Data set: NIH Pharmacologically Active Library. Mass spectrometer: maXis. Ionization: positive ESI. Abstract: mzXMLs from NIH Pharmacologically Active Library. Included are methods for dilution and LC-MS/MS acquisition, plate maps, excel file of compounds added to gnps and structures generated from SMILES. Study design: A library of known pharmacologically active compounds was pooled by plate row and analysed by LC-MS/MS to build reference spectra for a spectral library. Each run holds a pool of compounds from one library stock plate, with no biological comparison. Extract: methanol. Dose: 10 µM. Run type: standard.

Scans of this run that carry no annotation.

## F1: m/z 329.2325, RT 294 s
idx	mass/charge	int
1	329.231	999
2	179.028	470
3	171.084	437
4	253.162	403
5	198.124	369
6	123.114	361
7	111.943	353
8	272.144	344
9	157.071	327
10	171.045	319
11	301.078	294
12	223.990	285
13	274.223	277
14	144.055	269

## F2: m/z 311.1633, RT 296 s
idx	mass/charge	int
1	157.066	999
2	165.082	382
3	185.097	382
4	226.115	367
5	214.125	353
6	207.072	345
7	159.080	338
8	174.020	338
9	159.015	330
10	143.086	323
11	144.059	323
12	161.094	323
13	279.109	323
14	295.188	323

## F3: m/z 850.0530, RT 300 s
idx	mass/charge	int
1	808.004	999
2	809.007	630
3	377.990	392
4	434.473	380
5	676.010	380
6	807.992	375
7	675.967	363
8	695.979	345
9	563.949	315
10	809.988	309
11	688.773	285
12	696.021	285
13	809.091	280
14	158.002	274

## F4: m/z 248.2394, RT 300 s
idx	mass/charge	int
1	248.239	999
2	106.061	654
3	106.078	308
4	99.107	302
5	163.134	292
6	129.960	270
7	176.145	270
8	148.081	259
9	188.142	259
10	195.930	254
11	167.001	243
12	182.098	238
13	191.163	238
14	162.124	232

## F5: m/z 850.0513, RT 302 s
idx	mass/charge	int
1	808.001	999
2	809.003	296
3	675.986	245
4	382.792	240
5	278.966	235
6	725.757	229
7	431.950	224
8	501.007	219
9	347.156	214
10	437.190	209
11	243.946	204
12	319.941	204
13	393.224	204
14	419.251	204

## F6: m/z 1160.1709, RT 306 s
idx	mass/charge	int
1	239.163	999
2	240.169	180
3	237.118	126
4	825.534	126
5	239.016	116
6	341.900	114
7	1091.579	109
8	241.076	100
9	726.910	100
10	980.360	95
11	943.919	93
12	235.152	90
13	856.062	90
14	947.978	90

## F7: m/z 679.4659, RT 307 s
idx	mass/charge	int
1	679.458	999
2	197.978	91
3	666.681	85
4	155.044	84
5	293.218	76
6	235.134	74
7	106.071	72
8	158.057	72
9	305.097	72
10	274.972	70
11	531.799	70
12	545.387	68
13	582.234	65
14	334.845	63

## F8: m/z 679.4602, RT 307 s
idx	mass/charge	int
1	679.461	999
2	650.586	108
3	316.908	84
4	467.330	80
5	287.048	78
6	450.832	78
7	327.107	75
8	335.125	75
9	538.267	71
10	315.096	69
11	429.282	66
12	576.815	66
13	598.044	66
14	297.147	63

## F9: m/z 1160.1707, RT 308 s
idx	mass/charge	int
1	239.161	999
2	240.168	350
3	943.982	306
4	259.041	215
5	674.328	204
6	858.748	186
7	151.112	171
8	838.820	164
9	597.309	160
10	355.036	157
11	619.760	153
12	850.109	153
13	437.190	150
14	685.715	150

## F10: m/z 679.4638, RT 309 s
idx	mass/charge	int
1	679.460	999
2	437.190	46
3	185.975	36
4	158.972	34
5	317.131	33
6	514.216	31
7	387.251	30
8	191.110	29
9	268.035	29
10	330.923	29
11	532.767	29
12	306.026	28
13	541.429	28
14	603.370	27

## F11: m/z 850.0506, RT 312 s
idx	mass/charge	int
1	437.193	999
2	438.198	303
3	807.995	162
4	439.197	95
5	675.990	43
6	297.360	30
7	355.914	30

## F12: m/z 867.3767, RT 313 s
idx	mass/charge	int
1	453.169	999
2	454.170	304
3	455.170	143
4	437.188	54
5	456.160	46
6	480.501	46
7	438.194	39
8	451.716	39
9	392.116	39
10	447.201	38
11	166.970	35
12	186.774	34
13	427.151	34
14	548.618	34

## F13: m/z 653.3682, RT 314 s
idx	mass/charge	int
1	437.191	999
2	438.192	536
3	437.119	183
4	439.199	172
5	437.032	139
6	413.747	134
7	407.179	132
8	315.121	125
9	435.731	121
10	169.044	111
11	400.798	111
12	234.064	107
13	240.144	107
14	391.001	100

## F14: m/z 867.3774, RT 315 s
idx	mass/charge	int
1	453.167	999
2	454.169	384
3	455.164	146
4	437.187	107
5	360.038	59
6	129.095	52
7	325.213	51
8	747.302	50
9	191.118	48
10	202.135	48
11	830.018	48
12	208.938	46
13	438.056	45
14	815.779	43

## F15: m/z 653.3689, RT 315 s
idx	mass/charge	int
1	437.187	999
2	438.196	444
3	222.975	173
4	412.703	165
5	567.864	165
6	244.898	162
7	392.001	158
8	303.115	154
9	422.218	151
10	480.794	151
11	437.889	147
12	439.194	143
13	297.940	140
14	562.777	140

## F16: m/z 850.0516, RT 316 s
idx	mass/charge	int
1	437.196	999
2	809.004	615
3	807.995	479
4	389.040	414
5	176.008	319
6	264.166	307
7	186.029	301
8	175.989	278
9	422.791	278
10	471.967	278
11	808.137	272
12	175.997	260
13	223.162	260
14	257.116	260

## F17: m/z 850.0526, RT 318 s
idx	mass/charge	int
1	808.001	999
2	388.063	418
3	675.981	418
4	538.126	353
5	819.312	353
6	185.089	333
7	328.963	327
8	251.113	320
9	142.038	307
10	809.084	307
11	231.050	294
12	399.023	294
13	478.057	294
14	135.000	287

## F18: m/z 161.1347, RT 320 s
idx	mass/charge	int
1	105.071	999
2	117.071	999
3	119.086	856
4	146.095	680
5	71.954	549
6	115.055	505
7	103.056	384
8	159.090	318
9	118.075	296
10	113.003	252

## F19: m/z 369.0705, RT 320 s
idx	mass/charge	int
1	169.005	999
2	222.023	533
3	223.020	501
4	259.061	466
5	171.002	384
6	199.995	341
7	191.950	310
8	177.007	235
9	200.994	219
10	239.982	215
11	90.044	204
12	277.983	204
13	118.937	196
14	198.794	196

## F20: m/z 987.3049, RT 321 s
idx	mass/charge	int
1	369.065	999
2	371.061	384
3	304.074	329
4	169.006	301
5	370.069	276
6	171.005	164
7	395.032	144
8	372.050	128
9	306.074	114
10	308.079	82
11	538.107	82
12	391.277	73
13	170.004	70
14	156.010	69

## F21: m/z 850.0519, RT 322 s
idx	mass/charge	int
1	807.993	999
2	655.977	413
3	809.014	413
4	675.978	351
5	583.974	327
6	356.955	321
7	363.023	321
8	431.946	321
9	389.813	314
10	437.201	314
11	368.986	308
12	546.852	308
13	245.943	296
14	117.091	284

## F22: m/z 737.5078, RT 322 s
idx	mass/charge	int
1	737.498	999
2	350.126	93
3	545.350	91
4	579.265	89
5	390.258	77
6	438.189	75
7	443.195	75
8	237.140	74
9	570.846	72
10	630.719	72
11	155.074	70
12	532.019	69
13	698.470	69
14	370.835	67

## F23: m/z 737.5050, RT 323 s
idx	mass/charge	int
1	737.505	999
2	598.394	79
3	218.042	69
4	176.018	65
5	395.116	61
6	325.191	57
7	580.353	56
8	692.339	56
9	265.030	54
10	437.196	53
11	421.397	52
12	403.452	51
13	425.069	49
14	499.804	49

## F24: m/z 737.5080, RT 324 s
idx	mass/charge	int
1	737.499	999
2	396.974	177
3	436.882	159
4	420.853	119
5	702.267	119
6	274.925	116
7	465.941	116
8	552.554	116
9	304.121	113
10	88.003	110
11	299.089	107
12	387.204	107
13	134.967	98
14	494.926	96

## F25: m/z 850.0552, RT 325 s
idx	mass/charge	int
1	807.996	999
2	437.193	614
3	438.196	377
4	359.947	341
5	451.945	245
6	594.743	233
7	675.986	233
8	201.073	201
9	209.957	197
10	498.368	189
11	809.020	189
12	523.514	185
13	556.209	177
14	677.997	173

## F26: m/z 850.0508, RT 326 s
idx	mass/charge	int
1	807.996	999
2	437.189	351
3	809.003	302
4	517.760	258
5	519.356	247
6	266.000	241
7	418.998	230
8	436.487	230
9	548.869	230
10	256.969	225
11	339.827	225
12	373.869	225
13	566.877	225
14	809.990	225

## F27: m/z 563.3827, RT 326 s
idx	mass/charge	int
1	271.002	999
2	165.036	880
3	264.900	847
4	356.962	779
5	334.866	762
6	259.092	745
7	392.849	745
8	561.378	745
9	347.171	711
10	128.993	694
11	240.847	694
12	270.950	643
13	306.069	643
14	385.151	643

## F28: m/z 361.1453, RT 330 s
idx	mass/charge	int
1	333.149	999
2	334.157	697
3	259.110	585
4	225.088	513
5	275.105	308
6	318.128	296
7	182.070	272
8	290.127	263
9	195.081	245
10	61.057	190
11	207.175	181
12	270.104	166
13	283.252	166
14	289.133	166

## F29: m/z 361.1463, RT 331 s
idx	mass/charge	int
1	333.148	999
2	334.158	456
3	283.273	436
4	210.065	426
5	202.113	355
6	318.124	345
7	289.111	330
8	119.057	325
9	321.216	325
10	145.048	299
11	118.976	279
12	123.831	279
13	278.105	254
14	327.176	254

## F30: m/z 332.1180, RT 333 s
idx	mass/charge	int
1	154.018	999
2	276.053	563
3	213.075	538
4	123.043	525
5	212.070	480
6	156.014	449
7	116.006	373
8	247.137	373
9	124.044	360
10	205.032	360
11	184.068	354
12	268.133	348
13	149.056	335
14	184.092	335

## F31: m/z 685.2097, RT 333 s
idx	mass/charge	int
1	354.097	999
2	356.099	613
3	355.097	465
4	357.107	170
5	518.785	132
6	353.154	116
7	356.707	116
8	148.991	111
9	315.662	111
10	356.158	109
11	420.172	109
12	228.985	107
13	288.152	100
14	300.021	100

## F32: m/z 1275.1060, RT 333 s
idx	mass/charge	int
1	354.097	999
2	943.993	562
3	356.100	487
4	352.061	218
5	372.112	218
6	945.730	218
7	404.472	201
8	676.402	197
9	155.057	189
10	747.627	189
11	357.087	185
12	872.010	176
13	946.061	172
14	987.358	172

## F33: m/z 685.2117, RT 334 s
idx	mass/charge	int
1	354.096	999
2	355.098	246
3	356.080	207
4	439.185	156
5	341.815	153
6	292.224	126
7	353.231	126
8	297.023	120
9	373.119	120
10	298.734	117
11	368.699	117
12	300.029	114
13	311.064	114
14	178.001	111

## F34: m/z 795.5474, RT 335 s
idx	mass/charge	int
1	265.237	999
2	664.950	787
3	469.410	757
4	107.959	742
5	423.450	712
6	624.168	696
7	321.073	681
8	563.065	681
9	661.961	651
10	658.938	621
11	365.150	606
12	201.169	591
13	175.029	575
14	373.026	575

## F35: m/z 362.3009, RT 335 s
idx	mass/charge	int
1	102.091	999
2	283.262	577
3	340.321	389
4	145.050	375
5	302.202	370
6	285.273	336
7	135.016	269
8	124.121	264
9	207.034	230
10	225.096	226
11	202.106	221
12	284.266	221
13	313.205	211
14	334.149	207

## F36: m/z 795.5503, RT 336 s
idx	mass/charge	int
1	795.548	999
2	342.919	272
3	343.159	267
4	422.439	261
5	156.943	250
6	586.675	244
7	247.049	238
8	312.283	238
9	624.933	238
10	779.341	238
11	630.348	233
12	335.894	221
13	465.164	216
14	471.772	216

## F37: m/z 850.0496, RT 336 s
idx	mass/charge	int
1	808.001	999
2	808.998	397
3	372.869	259
4	359.939	250
5	553.944	223
6	543.826	219
7	675.950	219
8	176.930	214
9	655.975	201
10	282.768	187
11	437.189	183
12	563.950	183
13	642.685	183
14	802.356	183

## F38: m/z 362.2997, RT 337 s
idx	mass/charge	int
1	102.092	999
2	283.263	949
3	123.120	511
4	202.104	479
5	145.051	383
6	128.106	379
7	340.321	370
8	103.096	265
9	258.119	251
10	320.072	251
11	284.268	246
12	109.104	237
13	204.107	237
14	302.184	219

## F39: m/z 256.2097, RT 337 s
idx	mass/charge	int
1	171.103	999
2	256.208	372
3	225.144	215
4	134.937	193
5	157.090	184
6	137.990	180
7	157.985	180
8	184.113	180
9	197.135	175
10	213.080	175
11	239.152	175
12	73.891	171
13	143.072	171
14	172.116	171

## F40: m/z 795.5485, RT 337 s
idx	mass/charge	int
1	795.544	999
2	656.396	251
3	603.287	236
4	708.297	236
5	534.523	230
6	171.107	225
7	201.126	225
8	135.004	205
9	305.111	200
10	686.361	190
11	398.712	184
12	437.178	184
13	579.725	184
14	372.066	179

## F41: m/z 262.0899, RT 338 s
idx	mass/charge	int
1	202.031	999
2	122.131	476
3	220.039	392
4	129.949	384
5	182.977	377
6	174.038	361
7	190.159	338
8	177.147	330
9	154.032	323
10	132.097	300
11	230.104	284
12	245.129	284
13	200.943	277
14	151.915	269

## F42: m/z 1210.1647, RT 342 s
idx	mass/charge	int
1	289.153	999
2	233.090	269
3	943.980	131
4	693.487	122
5	217.065	117
6	721.410	112
7	820.042	112
8	991.558	108
9	1113.685	108
10	289.271	101
11	313.219	101
12	611.833	101
13	177.195	96
14	304.052	96

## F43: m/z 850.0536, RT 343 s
idx	mass/charge	int
1	808.000	999
2	151.006	351
3	652.750	311
4	337.944	298
5	567.883	298
6	539.759	291
7	339.013	284
8	543.952	284
9	293.031	271
10	433.225	271
11	723.726	271
12	480.824	265
13	584.984	265
14	627.758	265

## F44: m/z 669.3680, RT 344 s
idx	mass/charge	int
1	289.103	999
2	347.178	590
3	345.164	490
4	187.109	472
5	347.227	409
6	641.697	409
7	667.267	400
8	284.747	381
9	135.007	363
10	248.095	345
11	314.185	336
12	433.059	336
13	290.152	327
14	348.207	327

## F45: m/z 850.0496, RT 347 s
idx	mass/charge	int
1	808.001	999
2	809.005	375
3	367.176	293
4	550.946	283
5	546.494	269
6	339.956	264
7	210.930	235
8	359.241	221
9	296.979	216
10	175.992	211
11	471.975	211
12	248.917	202
13	411.933	202
14	563.955	202

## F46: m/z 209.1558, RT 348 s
idx	mass/charge	int
1	209.156	999
2	179.109	915
3	137.063	707
4	133.104	676
5	165.126	630
6	151.115	546
7	194.128	469
8	109.066	446
9	145.021	438
10	105.083	392
11	152.876	392
12	155.039	384
13	167.078	384
14	123.081	377

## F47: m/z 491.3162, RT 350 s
idx	mass/charge	int
1	257.151	999
2	275.164	186
3	258.156	171
4	217.933	134
5	389.232	132
6	257.841	118
7	151.043	105
8	272.160	103
9	250.055	95
10	380.743	95
11	168.997	91
12	452.278	91
13	256.029	89
14	308.206	89

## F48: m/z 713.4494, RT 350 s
idx	mass/charge	int
1	713.446	999
2	281.969	479
3	331.173	438
4	158.957	429
5	375.205	421
6	610.834	413
7	597.606	405
8	606.570	396
9	436.487	388
10	311.064	380
11	434.323	371
12	465.161	371
13	452.155	355
14	385.073	347

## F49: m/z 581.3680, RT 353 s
idx	mass/charge	int
1	581.366	999
2	578.361	150
3	105.075	136
4	491.270	136
5	297.183	133
6	354.154	133
7	275.166	128
8	319.073	128
9	297.236	125
10	293.190	122
11	201.107	119
12	347.179	119
13	372.228	119
14	200.120	117

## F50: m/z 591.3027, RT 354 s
idx	mass/charge	int
1	307.142	999
2	521.454	321
3	412.958	281
4	589.523	270
5	245.896	247
6	525.123	247
7	192.939	241
8	353.156	235
9	281.251	230
10	589.470	224
11	446.780	212
12	588.409	207
13	120.984	201
14	309.087	201

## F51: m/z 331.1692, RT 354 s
idx	mass/charge	int
1	219.042	999
2	240.266	471
3	127.018	385
4	175.035	255
5	109.064	234
6	190.047	229
7	187.010	225
8	121.104	208
9	191.063	208
10	275.120	208
11	294.187	208
12	121.065	190
13	157.011	190
14	172.958	186

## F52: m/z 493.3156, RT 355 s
idx	mass/charge	int
1	493.313	999
2	110.958	180
3	169.001	151
4	171.058	136
5	89.036	130
6	421.217	128
7	232.098	125
8	341.230	125
9	424.159	115
10	112.050	107
11	291.078	107
12	387.165	104
13	210.127	99
14	475.263	99

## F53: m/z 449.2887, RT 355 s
idx	mass/charge	int
1	449.286	999
2	447.287	174
3	188.071	132
4	253.038	124
5	127.041	116
6	138.030	114
7	323.238	111
8	411.180	108
9	190.995	106
10	215.104	106
11	350.275	106
12	312.983	103
13	332.104	103
14	173.131	100

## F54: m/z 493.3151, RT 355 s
idx	mass/charge	int
1	493.311	999
2	118.948	286
3	294.894	254
4	127.035	243
5	303.129	232
6	477.535	232
7	250.868	221
8	280.861	221
9	405.125	221
10	246.087	205
11	264.855	200
12	249.159	184
13	156.077	178
14	355.982	173

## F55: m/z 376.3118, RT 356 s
idx	mass/charge	int
1	368.356	999
2	202.109	825
3	144.892	521
4	160.080	469
5	312.280	443
6	105.995	426
7	102.092	417
8	219.057	408
9	307.016	400
10	311.298	400
11	161.112	382
12	374.188	382
13	145.047	348
14	208.961	348

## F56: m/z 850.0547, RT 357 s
idx	mass/charge	int
1	808.000	999
2	809.015	296
3	175.942	276
4	695.975	256
5	551.947	236
6	696.010	236
7	236.987	231
8	561.319	221
9	808.259	216
10	365.029	211
11	629.036	211
12	133.983	206
13	460.408	206
14	236.959	196

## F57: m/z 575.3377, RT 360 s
idx	mass/charge	int
1	299.163	999
2	300.168	207
3	317.169	190
4	301.164	159
5	318.182	150
6	123.121	112
7	429.827	112
8	105.004	108
9	240.845	101
10	491.069	95
11	235.164	93
12	277.170	93
13	333.135	93
14	314.870	90

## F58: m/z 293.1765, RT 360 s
idx	mass/charge	int
1	195.097	999
2	181.048	834
3	111.046	761
4	209.116	715
5	177.084	615
6	139.043	602
7	161.092	596
8	175.072	397
9	56.939	384
10	263.057	370
11	125.022	364
12	181.117	357
13	105.068	344
14	153.120	344

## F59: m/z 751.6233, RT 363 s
idx	mass/charge	int
1	102.094	999
2	368.336	904
3	450.448	694
4	505.838	589
5	492.967	547
6	690.696	547
7	403.328	536
8	369.352	515
9	226.949	505
10	365.144	505
11	337.099	494
12	243.126	473
13	360.072	473
14	207.247	463

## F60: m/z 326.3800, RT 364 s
idx	mass/charge	int
1	326.375	999
2	186.225	376
3	93.056	252
4	137.960	252
5	184.072	237
6	126.888	211
7	281.295	206
8	135.118	196
9	324.266	196
10	225.786	185
11	292.302	185
12	184.207	175
13	186.122	175
14	197.085	170
